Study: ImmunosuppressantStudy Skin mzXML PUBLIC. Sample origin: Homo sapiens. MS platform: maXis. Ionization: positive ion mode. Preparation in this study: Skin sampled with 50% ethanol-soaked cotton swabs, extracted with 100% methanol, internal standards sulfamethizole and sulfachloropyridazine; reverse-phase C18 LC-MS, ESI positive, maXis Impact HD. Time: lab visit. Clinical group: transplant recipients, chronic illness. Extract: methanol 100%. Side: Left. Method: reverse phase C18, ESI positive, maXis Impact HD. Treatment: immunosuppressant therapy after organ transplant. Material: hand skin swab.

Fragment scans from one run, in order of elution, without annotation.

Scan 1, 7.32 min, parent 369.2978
peak_list <- data.frame(mz = c(369.2975, 268.2676, 193.0574, 93.0716, 119.0855, 269.1371, 269.2730),
  intensity = c(100, 13, 7, 7, 7, 6, 6))

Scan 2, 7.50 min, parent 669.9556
peak_list <- data.frame(mz = c(89.0594, 133.0853, 177.1130, 227.1275, 184.0706, 333.1872, 102.0688, 289.1599, 377.2169, 166.0904, 265.1649, 668.4320, 87.0419, 309.2803, 657.3720, 221.1396, 499.3664, 544.3897, 111.0578, 568.2985, 613.3484, 465.2657),
  intensity = c(100, 63, 53, 37, 36, 34, 30, 26, 26, 26, 25, 24, 23, 23, 23, 23, 23, 22, 21, 21, 21, 21))

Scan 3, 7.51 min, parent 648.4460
peak_list <- data.frame(mz = c(177.1125, 133.0873, 184.0731, 89.0604, 377.2225, 221.1395, 188.1036, 333.1932, 427.3119, 209.0737, 413.2862, 195.1139, 256.7158, 455.3405, 589.3577, 471.3326, 289.1626, 485.4249, 421.2406, 435.2232, 551.2928, 221.1168),
  intensity = c(100, 92, 92, 79, 69, 54, 44, 41, 38, 37, 37, 36, 36, 36, 32, 30, 30, 29, 28, 28, 28, 27))

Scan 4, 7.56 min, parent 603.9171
peak_list <- data.frame(mz = c(89.0594, 133.0869, 305.1737, 177.1133, 601.4788, 140.0674, 347.1480, 525.2867, 333.1864, 222.1252, 301.2114, 377.2178, 234.1192, 543.4026, 349.1675, 227.1282, 375.1953, 561.3819, 289.1776, 421.2372, 287.1052, 243.1167),
  intensity = c(100, 67, 62, 53, 48, 40, 39, 38, 38, 35, 35, 34, 33, 32, 31, 30, 30, 30, 29, 28, 28, 26))

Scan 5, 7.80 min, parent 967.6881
peak_list <- data.frame(mz = c(967.6894, 173.1540, 450.3267, 964.6212, 227.1971, 449.3225, 311.2982, 549.3812, 965.5718, 163.1122, 175.1612, 603.4113, 231.1955, 223.1308, 232.2100, 479.3669, 639.4495, 229.1306, 537.3082, 97.1047, 126.0630, 344.1786),
  intensity = c(100, 5, 4, 3, 3, 3, 2, 2, 2, 2, 2, 2, 2, 2, 2, 2, 2, 2, 2, 1, 1, 1))

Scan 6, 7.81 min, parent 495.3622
peak_list <- data.frame(mz = c(173.1537, 251.0549, 219.0290, 341.3066, 427.2979, 387.2649, 157.0927, 487.3240, 130.0812, 259.1271, 493.5313, 166.0631, 381.2881, 229.0130, 369.0285, 95.0862, 188.1581, 128.1127, 266.1886, 447.2617),
  intensity = c(100, 86, 79, 79, 79, 74, 71, 69, 62, 62, 60, 59, 59, 57, 57, 55, 55, 53, 53, 53))

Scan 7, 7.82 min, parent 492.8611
peak_list <- data.frame(mz = c(115.1105, 447.2827, 491.3251, 149.1292, 429.2803, 111.0754, 197.1295, 311.2198, 207.0657, 123.0744, 131.0665, 174.1506, 171.1258, 437.3443, 119.0572, 281.1303, 369.2612, 150.1353, 177.1266, 443.3283, 442.2137, 125.0566),
  intensity = c(100, 87, 74, 69, 67, 66, 62, 62, 61, 57, 57, 57, 56, 56, 54, 54, 54, 52, 52, 52, 51, 49))

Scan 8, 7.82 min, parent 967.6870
peak_list <- data.frame(mz = c(967.6888, 173.1524, 963.7304, 311.2912, 115.1130, 174.1586, 183.1196, 964.7339, 965.5925, 232.1988, 116.1173, 521.3415, 213.1388, 211.1230, 417.2815, 347.2757, 453.3087, 516.3671, 667.1678, 913.5422, 252.2079, 273.1672),
  intensity = c(100, 4, 3, 2, 2, 1, 1, 1, 1, 1, 1, 1, 1, 1, 1, 1, 1, 1, 1, 1, 1, 1))

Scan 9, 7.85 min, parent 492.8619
peak_list <- data.frame(mz = c(371.2455, 487.3305, 307.1120, 313.2734, 173.1543, 254.1502, 95.0492, 119.0899, 155.0848, 183.1450, 215.1225, 447.3080, 159.1209, 181.0611, 235.1043, 91.0537, 117.0914, 125.1055, 419.7134, 161.1344, 191.1087),
  intensity = c(100, 100, 96, 80, 78, 75, 69, 69, 69, 69, 69, 69, 67, 67, 67, 65, 63, 63, 63, 61, 61))

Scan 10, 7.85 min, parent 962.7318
peak_list <- data.frame(mz = c(173.1539, 962.7272, 115.1130, 117.0906, 175.1326, 291.2146, 233.1708, 959.6146, 290.2431, 289.2276, 604.2925, 283.2712, 642.7464, 157.1051, 231.1987, 504.3982, 534.3931, 349.2566, 523.3530, 537.2756, 679.3932, 945.7003),
  intensity = c(100, 72, 40, 25, 15, 15, 11, 10, 10, 10, 9, 8, 8, 8, 8, 8, 8, 7, 7, 7, 7, 7))

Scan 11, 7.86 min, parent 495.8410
peak_list <- data.frame(mz = c(495.8407, 493.3460, 99.0433, 97.1007, 371.2334, 181.0825, 119.0863, 167.0396, 82.0723, 207.1344, 307.1490, 177.0904, 152.0756, 342.3594, 147.0788, 203.1782, 89.0600, 183.1060, 203.1186, 213.1620, 339.2859, 399.3195),
  intensity = c(100, 32, 31, 29, 29, 22, 21, 20, 19, 18, 18, 17, 17, 17, 16, 16, 16, 15, 15, 15, 15, 15))

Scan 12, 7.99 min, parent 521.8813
peak_list <- data.frame(mz = c(519.3581, 177.1108, 173.1514, 371.2426, 429.2798, 377.2165, 133.0858, 485.3500, 519.3171, 115.1132, 372.2405, 289.1627, 256.1835, 255.1568),
  intensity = c(100, 91, 77, 76, 56, 49, 44, 44, 44, 41, 36, 35, 35, 34))

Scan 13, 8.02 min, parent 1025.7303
peak_list <- data.frame(mz = c(1025.7316, 1022.7806, 173.1566, 587.5526, 115.1127, 561.3768, 1023.7786, 1021.7808, 231.1984, 174.1582, 117.0926, 505.3525, 519.3538, 1023.6174, 119.1008, 249.1152, 113.0953, 211.0972, 136.0468, 191.1641, 563.4509, 321.2507),
  intensity = c(100, 4, 4, 4, 3, 3, 2, 2, 2, 2, 2, 2, 2, 2, 2, 1, 1, 1, 1, 1, 1, 1))

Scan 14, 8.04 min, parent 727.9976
peak_list <- data.frame(mz = c(133.0876, 421.2430, 89.0606, 177.1138, 227.1293, 453.2514, 283.1767, 144.0756, 471.3250, 429.2544, 483.3654, 686.4464, 117.0912, 727.9954, 178.1156, 233.1773, 87.0456, 121.0983, 239.1527, 375.2000, 507.2764, 502.3439),
  intensity = c(100, 47, 46, 38, 35, 33, 31, 29, 28, 26, 26, 26, 25, 25, 24, 23, 23, 23, 22, 21, 21, 19))

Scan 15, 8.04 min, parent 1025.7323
peak_list <- data.frame(mz = c(1025.7299, 1022.7904, 1021.7656, 561.3694, 173.1535, 283.2689, 437.3366, 463.3023, 239.2358, 493.3558, 370.2121, 433.1778, 1023.6800, 265.1635, 510.5901, 533.3989, 335.2272, 495.3367, 613.2361, 1021.6735, 110.0328, 283.1750),
  intensity = c(100, 3, 3, 3, 2, 2, 2, 2, 2, 2, 2, 2, 2, 2, 2, 2, 2, 2, 2, 2, 2, 2))

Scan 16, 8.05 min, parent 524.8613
peak_list <- data.frame(mz = c(524.8630, 209.1182, 522.5972, 369.2625, 209.1545, 101.0586, 141.1245, 184.8892, 407.3660, 389.2506, 131.0872, 219.1055, 167.1029, 173.1274, 173.1573, 188.1174, 139.0734, 145.1091, 225.0825, 266.2474, 143.0759, 523.1672),
  intensity = c(100, 21, 18, 13, 10, 10, 10, 10, 9, 9, 9, 9, 9, 9, 8, 8, 8, 8, 8, 8, 7, 7))

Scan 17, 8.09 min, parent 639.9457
peak_list <- data.frame(mz = c(133.0859, 177.1128, 89.0596, 377.2161, 283.2647, 309.2763, 221.1378, 283.1748, 421.2410, 375.2025, 255.2323, 637.4390, 133.0681, 400.2715, 243.1225, 311.2892, 471.3230, 166.0913, 385.2552, 638.4386, 341.3398, 144.0793),
  intensity = c(100, 88, 64, 53, 44, 40, 31, 28, 26, 26, 24, 24, 21, 20, 19, 19, 19, 18, 18, 18, 18, 17))

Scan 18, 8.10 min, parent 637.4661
peak_list <- data.frame(mz = c(133.0856, 177.1118, 635.4415, 421.2390, 377.2125, 634.4297, 333.1891, 309.2771, 613.3362, 253.2179, 255.2314, 89.0599, 283.1756, 221.1394, 615.3282, 310.2037, 282.2534, 375.2097, 413.2898, 517.3526, 131.0726, 283.2626),
  intensity = c(100, 64, 34, 28, 26, 22, 21, 20, 16, 16, 15, 15, 15, 14, 13, 12, 12, 12, 11, 11, 11, 11))

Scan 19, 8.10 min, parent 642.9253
peak_list <- data.frame(mz = c(642.9232, 133.0866, 177.1109, 333.1875, 89.0593, 283.2645, 221.1357, 485.3517, 317.1729, 455.3249, 199.1001, 145.1028, 213.1128, 377.2131, 161.1193, 283.1725, 421.2451, 470.3444, 601.4212, 243.1687, 551.3073, 640.9056),
  intensity = c(100, 19, 18, 14, 14, 10, 10, 9, 9, 8, 8, 7, 7, 7, 7, 7, 7, 7, 7, 7, 7, 7))

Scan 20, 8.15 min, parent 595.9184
peak_list <- data.frame(mz = c(133.0858, 177.1118, 377.2177, 89.0591, 117.0940, 449.3246, 487.3345, 187.1460, 239.1500, 593.3961, 188.1007, 119.0877, 333.1949, 229.1619, 463.2588, 175.1015, 459.2769, 221.1380, 464.2645, 102.0647, 125.0944, 139.0337),
  intensity = c(100, 54, 44, 40, 33, 31, 29, 26, 25, 25, 24, 23, 21, 21, 20, 19, 19, 18, 18, 17, 17, 17))

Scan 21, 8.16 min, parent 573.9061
peak_list <- data.frame(mz = c(133.0847, 177.1127, 377.2158, 421.2390, 333.1900, 221.1379, 89.0587, 419.2296, 525.2924, 283.1757, 569.3122, 144.0792, 134.0899, 317.1714, 375.1990, 263.1634, 479.2481, 299.1693, 239.1485, 289.1620, 391.1935, 449.3231),
  intensity = c(100, 53, 44, 36, 34, 30, 25, 24, 23, 23, 19, 18, 18, 16, 16, 16, 16, 15, 15, 15, 15, 14))

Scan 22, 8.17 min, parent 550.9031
peak_list <- data.frame(mz = c(133.0867, 173.1544, 177.1118, 117.0903, 549.3767, 377.2175, 371.2443, 429.2849, 333.1906, 89.0621, 115.1126, 427.3052, 311.2197, 485.3465),
  intensity = c(100, 100, 62, 54, 51, 48, 44, 41, 37, 35, 32, 31, 30, 30))

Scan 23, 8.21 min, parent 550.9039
peak_list <- data.frame(mz = c(117.0916, 173.1564, 445.3152, 487.3256, 115.1108, 231.1986, 369.2574, 177.1082, 118.0980, 311.2168, 97.1008, 447.2981, 429.2855, 549.3773, 388.2858, 545.3524, 174.1575, 331.2179, 157.1239, 548.3669, 427.3109),
  intensity = c(100, 80, 67, 59, 58, 58, 58, 57, 55, 55, 50, 50, 46, 46, 45, 41, 40, 39, 37, 36, 35))

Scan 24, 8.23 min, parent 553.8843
peak_list <- data.frame(mz = c(553.8829, 189.0890, 427.3110, 151.1141, 173.1534, 429.2842, 457.2857, 551.6229, 133.1035, 101.0953, 167.1067, 333.2390, 158.0978, 226.9534, 93.0620, 297.1320, 551.4630, 83.0858, 99.0414, 135.0775, 193.1213, 261.1861),
  intensity = c(100, 6, 6, 5, 4, 4, 4, 4, 4, 4, 4, 4, 4, 4, 3, 3, 3, 3, 3, 3, 3, 3))

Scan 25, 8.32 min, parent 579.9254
peak_list <- data.frame(mz = c(173.1531, 115.1145, 578.4112, 505.3308, 577.4044, 371.2354, 231.1962, 117.0916, 369.2606, 273.2137, 429.2823, 157.1236, 485.3452, 141.0796, 313.2018, 116.1141, 124.1076, 487.3246, 445.2094, 171.0661, 233.1771, 255.1535),
  intensity = c(100, 54, 45, 40, 39, 37, 34, 30, 26, 25, 25, 23, 23, 22, 22, 21, 21, 21, 20, 19, 19, 19))

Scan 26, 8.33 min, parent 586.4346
peak_list <- data.frame(mz = c(583.4067, 582.9049, 583.9086, 149.0949, 584.4119, 275.1622, 331.1497, 307.1960, 255.2280, 329.1336, 137.0964, 333.2029, 582.4078, 333.1658, 183.0889, 293.1765, 349.2702, 549.4181, 195.0661, 429.3028, 123.1179, 125.0233),
  intensity = c(100, 71, 53, 26, 23, 18, 15, 12, 11, 10, 10, 10, 10, 9, 9, 9, 8, 8, 8, 7, 7, 7))

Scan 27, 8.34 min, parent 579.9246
peak_list <- data.frame(mz = c(173.1552, 115.1115, 117.0914, 429.2905, 369.2585, 231.1966, 387.2730, 311.2204, 445.3228, 233.1733, 577.4064, 545.3693, 447.2978, 116.1136, 505.3369, 559.3671, 371.2390, 427.3033, 448.2930, 543.3884, 233.1393, 372.2365),
  intensity = c(100, 55, 43, 35, 33, 32, 28, 26, 23, 22, 22, 21, 21, 20, 18, 18, 16, 16, 15, 15, 15, 15))

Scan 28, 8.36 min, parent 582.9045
peak_list <- data.frame(mz = c(582.9040, 173.1544, 115.1112, 387.2681, 427.3015, 371.2389, 165.0963, 369.2601, 275.1672, 429.2782, 151.1131, 101.0593, 195.1007, 505.3339, 580.3873, 231.1967, 543.3820, 273.1507, 388.2766, 486.3446),
  intensity = c(100, 4, 3, 2, 2, 2, 2, 2, 2, 2, 1, 1, 1, 1, 1, 1, 1, 1, 1, 1))

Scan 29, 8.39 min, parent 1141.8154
peak_list <- data.frame(mz = c(1141.8164, 173.1539, 477.3543, 479.3688, 483.3835, 480.2571, 834.3514, 233.1757, 231.1684, 1137.8623, 155.1123, 232.2006, 633.4183, 1137.6736, 115.0777, 581.1918, 600.9006, 235.1260, 563.4271, 115.1126, 118.0988, 209.1180),
  intensity = c(100, 8, 8, 7, 5, 5, 5, 4, 4, 4, 4, 4, 4, 4, 4, 4, 4, 3, 3, 3, 3, 3))

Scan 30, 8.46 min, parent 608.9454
peak_list <- data.frame(mz = c(173.1534, 117.0907, 429.2839, 231.1973, 262.2534, 115.1110, 371.2335, 233.1740, 283.2654, 289.2393, 311.2210, 255.2325, 263.2562, 564.3680, 505.3303, 369.2661, 251.2539, 313.2204, 389.2460, 605.4312, 280.2641, 107.0864),
  intensity = c(100, 62, 37, 36, 34, 28, 26, 25, 23, 22, 22, 21, 21, 19, 19, 18, 16, 16, 16, 16, 16, 15))

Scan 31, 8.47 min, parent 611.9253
peak_list <- data.frame(mz = c(611.9241, 173.1531, 609.5136, 283.2662, 255.2299, 387.2709, 311.2190, 372.2484, 262.2537, 371.2416, 430.2905, 231.1934, 149.0977, 195.1021, 243.1789, 427.3570, 163.1530),
  intensity = c(100, 7, 7, 5, 5, 3, 3, 3, 3, 3, 3, 3, 3, 3, 2, 2, 2))

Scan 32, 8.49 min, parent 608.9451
peak_list <- data.frame(mz = c(173.1540, 115.1130, 117.0913, 429.2811, 543.3871, 369.2635, 430.2869, 174.1563, 505.3374, 262.2532, 371.2382, 232.2020, 283.2656, 263.2552, 311.2187, 387.2691, 255.2372, 231.1971, 313.1964, 487.3236, 175.1307, 563.3845),
  intensity = c(100, 73, 44, 30, 24, 23, 21, 20, 19, 19, 18, 18, 17, 16, 16, 16, 15, 15, 14, 13, 13, 13))

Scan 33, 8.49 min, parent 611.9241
peak_list <- data.frame(mz = c(611.9246, 115.1121, 173.1533, 429.2835, 369.2615, 485.3454, 609.5027, 283.2643, 117.0912, 562.3931, 387.2744, 388.2729, 411.3583, 255.2371, 505.3301, 371.2388, 174.1483, 561.3994, 101.0697, 233.1890),
  intensity = c(100, 5, 3, 3, 2, 2, 2, 2, 2, 2, 1, 1, 1, 1, 1, 1, 1, 1, 1, 1))

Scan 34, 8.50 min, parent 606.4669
peak_list <- data.frame(mz = c(173.1543, 117.0900, 115.1109, 233.1745, 311.2184, 231.1947, 369.2619, 371.2419, 603.4198, 387.2694, 99.0791, 563.3760, 429.2845, 604.4294, 427.3015, 487.3265, 445.3136, 175.1330, 255.1577, 209.0766, 125.0955, 115.0769),
  intensity = c(100, 44, 43, 35, 31, 24, 21, 20, 19, 18, 15, 14, 14, 13, 12, 12, 11, 11, 11, 11, 10, 10))

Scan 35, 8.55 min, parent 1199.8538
peak_list <- data.frame(mz = c(1199.8549, 173.1547, 1195.9028, 175.1351, 1196.9152, 233.1794, 760.5658, 292.2331, 603.4509, 710.7404, 251.1622, 736.9172, 115.1113, 573.4173, 737.5502, 117.0945, 344.1009, 294.2280, 1004.6443, 223.1384, 474.6955, 469.3306),
  intensity = c(100, 9, 8, 5, 3, 3, 3, 3, 3, 3, 3, 3, 3, 3, 3, 3, 3, 3, 3, 2, 2, 2))

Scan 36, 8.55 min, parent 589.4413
peak_list <- data.frame(mz = c(307.1874, 587.5471, 109.1044, 173.1177, 335.1828, 151.1178, 411.3656, 336.1935, 317.1729, 427.3551, 377.3031, 303.1590, 587.4290, 115.0755, 349.2697, 125.0632, 196.0672, 403.0771, 262.2588, 573.5400, 95.0883, 263.1764),
  intensity = c(100, 77, 50, 50, 50, 39, 39, 36, 36, 33, 31, 30, 29, 28, 27, 26, 26, 25, 25, 25, 24, 24))

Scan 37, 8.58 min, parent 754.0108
peak_list <- data.frame(mz = c(87.0428, 261.1712, 115.0770, 499.2475, 203.1306, 399.2449, 157.1201, 501.2794, 579.4067, 313.2695, 418.2452, 385.1964, 535.4034, 533.3211, 734.4865, 417.2500, 751.5707, 159.1159, 107.0492, 167.0782, 235.9663, 287.1928),
  intensity = c(100, 70, 60, 59, 55, 51, 50, 49, 41, 38, 38, 38, 38, 37, 37, 36, 36, 33, 32, 32, 32, 32))

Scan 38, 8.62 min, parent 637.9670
peak_list <- data.frame(mz = c(173.1537, 115.1109, 117.0915, 283.2632, 635.4606, 636.4465, 225.0731, 429.2846, 371.2416, 634.4352, 233.1758, 445.3101, 369.2576, 309.2775, 115.0730, 174.1569, 311.2204, 232.2032, 255.2307, 371.2134, 387.2749, 543.3858),
  intensity = c(100, 54, 39, 39, 35, 34, 32, 32, 29, 28, 24, 24, 21, 19, 19, 18, 18, 17, 16, 15, 15, 15))

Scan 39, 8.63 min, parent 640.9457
peak_list <- data.frame(mz = c(640.9462, 173.1551, 283.2639, 429.2853, 638.4589, 309.2785, 231.1988, 369.2606, 115.1133, 255.2315, 311.2202, 387.2692, 371.2418, 281.2528, 311.2913, 219.1113, 427.3069, 117.0914, 116.1141, 637.4465, 543.3953, 310.2794),
  intensity = c(100, 7, 4, 4, 3, 3, 3, 3, 3, 3, 2, 2, 2, 2, 2, 2, 2, 2, 2, 2, 2, 1))

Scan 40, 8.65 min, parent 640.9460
peak_list <- data.frame(mz = c(640.9468, 173.1530, 283.2628, 231.1960, 311.2196, 115.1119, 117.0919, 255.2327, 309.2735, 621.4232, 369.2618, 387.2740, 389.2454, 486.3481, 543.3869, 174.1587, 313.1936, 429.2826, 544.3920, 559.3794, 503.3577, 371.2395),
  intensity = c(100, 3, 2, 2, 2, 2, 1, 1, 1, 1, 1, 1, 1, 1, 1, 1, 1, 1, 1, 1, 1, 1))

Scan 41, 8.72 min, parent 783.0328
peak_list <- data.frame(mz = c(87.0441, 203.1305, 781.5134, 341.1919, 233.1739, 175.1331, 109.0992, 417.2497, 204.1324, 283.1562, 200.1212, 591.3829, 387.2390, 261.1737, 115.1117, 313.1975, 319.2137, 281.1301, 503.2954, 529.3027, 780.5650, 475.3072),
  intensity = c(100, 51, 41, 40, 32, 32, 31, 30, 29, 29, 27, 27, 25, 24, 24, 24, 24, 22, 22, 22, 22, 22))

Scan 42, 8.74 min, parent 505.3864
peak_list <- data.frame(mz = c(505.3858, 503.2794, 503.3472, 150.1353, 367.1717, 364.1861, 457.2822, 458.2616),
  intensity = c(100, 19, 11, 8, 6, 6, 5, 4))

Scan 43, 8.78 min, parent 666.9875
peak_list <- data.frame(mz = c(173.1539, 309.2779, 171.1375, 283.2635, 117.0907, 369.2608, 174.1572, 231.1961, 281.2468, 115.1099, 487.3207, 663.4755, 313.1966, 289.2346, 485.3438, 387.2719, 371.2398, 664.5111, 284.2679, 255.1596, 311.2202, 385.2297),
  intensity = c(100, 66, 61, 61, 41, 34, 32, 32, 32, 25, 24, 22, 21, 21, 21, 20, 18, 17, 15, 15, 14, 14))

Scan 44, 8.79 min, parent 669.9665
peak_list <- data.frame(mz = c(669.9673, 173.1537, 115.1118, 417.2260, 411.3607, 171.1377, 429.2862, 415.2111, 371.2409, 283.2599, 309.2810, 117.0909, 317.1754, 369.2641, 125.0959, 311.2178, 359.2265, 503.3617, 387.2684, 231.1963, 311.2910, 428.2998),
  intensity = c(100, 6, 4, 4, 4, 3, 3, 3, 2, 2, 2, 2, 2, 2, 2, 2, 2, 2, 1, 1, 1, 1))

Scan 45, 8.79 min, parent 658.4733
peak_list <- data.frame(mz = c(173.1550, 115.1110, 117.0905, 401.2313, 233.1747, 369.2535, 655.4644, 399.2184, 319.1824, 231.1987, 311.2184, 175.1345, 387.2703, 545.3692, 545.4190, 487.3230, 308.2618, 445.3205, 312.2177, 403.2502, 619.4485, 183.1062),
  intensity = c(100, 53, 30, 25, 23, 20, 20, 19, 18, 17, 16, 15, 15, 15, 15, 14, 13, 13, 13, 12, 12, 12))

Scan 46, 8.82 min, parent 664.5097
peak_list <- data.frame(mz = c(173.1547, 115.1117, 231.1954, 117.0903, 661.4622, 233.1754, 283.2626, 369.2615, 429.2812, 427.3036, 371.2389, 309.2791, 445.3142, 485.3427, 662.4716, 175.1337, 311.2196, 662.5408, 171.1364, 487.3263, 661.5359, 174.1553),
  intensity = c(100, 41, 41, 34, 25, 24, 22, 21, 19, 19, 18, 18, 15, 15, 14, 13, 13, 12, 11, 11, 11, 9))

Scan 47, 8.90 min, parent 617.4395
peak_list <- data.frame(mz = c(617.4382, 615.5784, 317.1742, 615.4266, 331.1540, 411.3660, 181.0827, 359.1796, 307.1871, 319.1845, 395.3695, 227.1345, 412.3631, 261.1402, 418.3484, 337.2390, 331.1864, 181.0613, 173.1210, 209.0795, 558.0172, 191.1050),
  intensity = c(100, 45, 27, 26, 17, 16, 16, 14, 13, 13, 11, 11, 11, 10, 10, 10, 9, 9, 9, 9, 9, 8))

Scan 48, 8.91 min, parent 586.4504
peak_list <- data.frame(mz = c(411.3624, 412.3645, 329.2104, 319.1889, 330.2077, 331.2207, 413.3690, 583.4405, 117.0881, 332.2217, 173.1346, 419.1162, 393.3489, 526.3506, 397.3447, 351.7418, 303.1530, 151.1105, 305.1747, 254.2011, 313.2747, 411.2654),
  intensity = c(100, 46, 22, 11, 6, 6, 5, 5, 5, 5, 4, 4, 4, 4, 4, 4, 4, 4, 4, 3, 3, 3))

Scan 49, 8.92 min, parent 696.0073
peak_list <- data.frame(mz = c(115.1112, 173.1531, 309.2777, 231.1977, 117.0910, 629.4122, 563.3767, 310.2835, 255.1529, 174.1625, 175.1339, 313.1964, 387.2747, 214.1576, 369.2621, 267.1251, 693.5550, 679.4554, 427.3009, 487.3215, 692.5640, 243.1335),
  intensity = c(100, 98, 76, 66, 51, 43, 40, 39, 35, 35, 34, 34, 32, 30, 30, 29, 28, 28, 27, 27, 26, 26))

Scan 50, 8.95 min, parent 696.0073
peak_list <- data.frame(mz = c(173.1532, 115.1120, 231.1953, 371.2400, 117.0905, 429.2840, 487.3198, 233.1747, 175.1323, 369.2590, 311.2194, 485.3445, 174.1580, 427.3015, 255.1556, 309.2774, 311.2934, 430.2846, 601.4277, 310.2851, 679.4602, 488.3236),
  intensity = c(100, 42, 30, 30, 26, 22, 16, 15, 14, 13, 13, 13, 13, 12, 11, 11, 10, 9, 9, 9, 8, 8))

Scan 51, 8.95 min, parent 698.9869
peak_list <- data.frame(mz = c(698.9867, 173.1540, 115.1124, 371.2424, 417.2258, 369.2597, 485.3369, 429.2840, 231.1950, 185.1346, 313.1985, 117.0911, 174.1579, 427.3012, 311.2195, 387.2731, 695.5765, 312.2243, 233.1755, 175.1340, 697.4830, 487.3231),
  intensity = c(100, 8, 4, 2, 2, 2, 2, 2, 2, 1, 1, 1, 1, 1, 1, 1, 1, 1, 1, 1, 1, 1))

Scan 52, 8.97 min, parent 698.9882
peak_list <- data.frame(mz = c(698.9885, 173.1544, 115.1110, 429.2833, 231.1957, 371.2386, 311.2218, 185.1346, 417.2263, 174.1572, 487.3258, 117.0911, 679.4542, 369.2616, 427.3047, 214.1543, 543.3892, 289.2380, 387.2717, 485.3515, 504.3606, 697.4691),
  intensity = c(100, 5, 2, 2, 2, 2, 2, 1, 1, 1, 1, 1, 1, 1, 1, 1, 1, 1, 1, 1, 1, 1))

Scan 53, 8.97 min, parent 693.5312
peak_list <- data.frame(mz = c(173.1542, 115.1114, 231.1949, 117.0912, 309.2771, 429.2848, 371.2391, 369.2601, 175.1324, 233.1747, 691.5054, 174.1560, 311.2189, 445.3117, 427.2997, 387.2699, 679.4623, 543.3890, 601.4312, 115.0750, 310.2809, 255.1579),
  intensity = c(100, 47, 39, 35, 26, 17, 15, 15, 13, 13, 13, 12, 11, 11, 10, 9, 9, 9, 9, 8, 7, 7))

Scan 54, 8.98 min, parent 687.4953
peak_list <- data.frame(mz = c(173.1538, 429.2705, 117.0919, 115.1118, 685.5080, 371.2418, 685.4384, 369.2617, 403.2399, 231.1962, 159.1413, 402.2306, 404.2447, 361.2320, 487.3256, 427.3048, 174.1595, 289.2364, 401.2308, 445.3124, 430.2671, 311.2198),
  intensity = c(100, 38, 36, 33, 32, 28, 25, 22, 17, 17, 16, 16, 15, 14, 14, 12, 12, 12, 11, 11, 11, 11))

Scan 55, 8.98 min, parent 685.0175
peak_list <- data.frame(mz = c(173.1550, 401.2318, 115.1116, 117.0911, 429.2634, 175.1343, 601.4265, 683.4845, 231.1966, 233.1749, 430.2639, 402.2367, 311.2191, 387.2729, 411.3621, 427.2956, 403.2369, 659.4633, 371.2447, 313.1924, 445.3110, 561.3974),
  intensity = c(100, 90, 54, 41, 40, 28, 27, 25, 23, 22, 18, 18, 17, 16, 15, 15, 14, 14, 14, 13, 13, 13))

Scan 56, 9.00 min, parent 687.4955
peak_list <- data.frame(mz = c(173.1550, 115.1124, 401.2301, 429.2745, 117.0908, 685.5032, 174.1570, 231.1961, 371.2432, 402.2347, 543.3846, 403.2396, 255.1618, 99.0807, 369.2603, 503.3484, 175.1371, 311.2188, 233.1723, 361.2357, 387.2744, 684.4874),
  intensity = c(100, 60, 44, 34, 33, 30, 23, 23, 21, 20, 20, 19, 17, 17, 16, 16, 15, 15, 15, 15, 15, 15))

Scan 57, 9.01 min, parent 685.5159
peak_list <- data.frame(mz = c(401.2302, 173.1539, 115.1116, 683.4810, 429.2645, 402.2348, 233.1744, 231.1963, 117.0912, 116.1160, 255.1534, 175.1333, 311.2228, 683.9711, 387.2712, 369.2596, 543.3950, 682.5638, 399.2147, 371.2414, 403.2426, 430.2685),
  intensity = c(100, 51, 42, 28, 28, 24, 21, 19, 18, 15, 14, 13, 12, 11, 11, 10, 10, 10, 10, 9, 8, 8))

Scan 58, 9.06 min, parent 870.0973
peak_list <- data.frame(mz = c(87.0446, 261.1730, 867.6705, 203.1279, 233.1746, 255.2346, 341.1903, 317.1710, 145.0881, 649.4132, 867.6113, 868.1348, 115.0756, 629.4832, 714.5269, 866.5745, 417.2463, 200.1190, 866.6517, 583.4467, 643.4318, 766.4987),
  intensity = c(100, 46, 37, 32, 24, 23, 22, 20, 19, 19, 19, 19, 18, 18, 18, 17, 16, 16, 16, 15, 15, 15))

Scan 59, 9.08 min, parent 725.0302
peak_list <- data.frame(mz = c(173.1538, 231.1950, 115.1103, 233.1777, 117.0916, 429.2837, 175.1344, 284.2654, 369.2564, 283.2666, 601.4268, 311.2177, 387.2685, 174.1585, 487.3291, 721.5244, 185.1331, 721.5978, 660.4545, 199.1683, 723.4539, 349.2540),
  intensity = c(100, 43, 42, 41, 39, 34, 29, 27, 27, 26, 25, 24, 24, 24, 20, 20, 19, 19, 18, 18, 18, 17))

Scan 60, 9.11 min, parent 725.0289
peak_list <- data.frame(mz = c(173.1539, 231.1960, 115.1112, 117.0923, 429.2824, 185.1345, 233.1751, 369.2610, 311.2215, 174.1569, 289.2382, 387.2740, 487.3225, 199.1691, 445.3168, 722.5961, 175.1300, 214.1543, 717.5135, 659.4700, 469.2987, 226.9490),
  intensity = c(100, 36, 28, 21, 21, 19, 18, 16, 14, 14, 14, 12, 11, 11, 11, 11, 10, 10, 9, 9, 9, 8))

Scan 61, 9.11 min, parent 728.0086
peak_list <- data.frame(mz = c(728.0093, 173.1539, 725.5891, 231.1960, 429.2825, 115.1120, 371.2416, 311.2210, 487.3277, 117.0917, 369.2618, 445.3086, 485.3424, 233.1751, 387.2724, 185.1364, 370.2612, 486.3428, 447.2928, 521.3818, 543.3832, 313.1973),
  intensity = c(100, 9, 7, 5, 3, 3, 2, 2, 2, 2, 2, 2, 2, 1, 1, 1, 1, 1, 1, 1, 1, 1))

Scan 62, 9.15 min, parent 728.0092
peak_list <- data.frame(mz = c(728.0085, 173.1546, 725.5881, 231.1964, 115.1119, 429.2816, 174.1557, 311.2205, 387.2729, 545.3635, 371.2408, 214.1572, 369.2630, 243.1773, 117.0913, 487.3256, 485.3446, 430.2834, 185.1336, 543.3910, 289.2361, 427.3044),
  intensity = c(100, 7, 3, 3, 2, 2, 1, 1, 1, 1, 1, 1, 1, 1, 1, 1, 1, 1, 1, 1, 1, 1))

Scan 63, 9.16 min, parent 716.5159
peak_list <- data.frame(mz = c(283.2635, 173.1540, 645.4513, 117.0916, 371.2407, 115.1113, 485.3445, 387.2695, 646.4532, 429.2809, 309.2812, 310.2846, 233.1737, 255.1612, 714.5445, 427.3008, 561.3975, 417.2241, 311.2196, 545.3603, 403.2436, 713.5292),
  intensity = c(100, 92, 29, 28, 28, 25, 24, 23, 23, 21, 20, 19, 18, 18, 17, 17, 16, 15, 15, 15, 15, 15))
